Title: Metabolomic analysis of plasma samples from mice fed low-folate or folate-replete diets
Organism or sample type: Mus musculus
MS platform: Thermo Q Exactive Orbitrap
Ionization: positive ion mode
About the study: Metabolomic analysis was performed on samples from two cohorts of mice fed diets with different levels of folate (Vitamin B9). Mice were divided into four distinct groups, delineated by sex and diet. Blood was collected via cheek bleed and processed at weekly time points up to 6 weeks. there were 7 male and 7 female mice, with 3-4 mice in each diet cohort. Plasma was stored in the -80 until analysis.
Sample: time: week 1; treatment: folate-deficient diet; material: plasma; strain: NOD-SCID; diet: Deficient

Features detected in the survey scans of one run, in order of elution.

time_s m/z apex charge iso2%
787 763.596 1.1e5 - -
787 205.086 8.2e4 - -
788 128.953 3.6e5 - -
788 800.613 1.3e5 - -
789 627.533 7.9e4 - -
789 172.153 7.0e4 - -
791 142.948 1.5e5 - -
791 838.628 1.0e5 - -
792 975.813 8.4e4 - -
792 171.138 7.2e4 - -
792 257.149 7.1e4 - -
793 396.915 8.9e4 - -
793 384.220 8.1e4 - -
794 873.637 7.6e4 - -
803 325.160 9.7e4 - -
804 308.091 2.0e5 - -
806 246.181 2.2e5 - -
806 147.105 1.5e5 - -
806 311.094 8.5e4 - -
809 130.080 2.0e5 - -
809 209.075 1.2e5 - -
809 353.147 7.2e4 - -
810 358.200 3.5e5 - -
810 359.164 3.2e5 - -
810 185.069 1.2e5 - -
810 226.086 1.0e5 - -
810 527.252 7.4e4 - -
811 147.107 3.5e5 - -
811 132.090 1.8e5 - -
811 177.109 1.8e5 - -
811 101.107 1.6e5 - -
811 112.076 1.4e5 - -
811 207.051 1.2e5 - -
811 210.109 1.2e5 - -
811 402.164 7.9e4 - -
811 149.060 7.4e4 - -
813 315.187 2.7e5 - -
813 130.125 1.5e5 - -
813 293.218 1.2e5 - -
813 413.164 9.3e4 - -
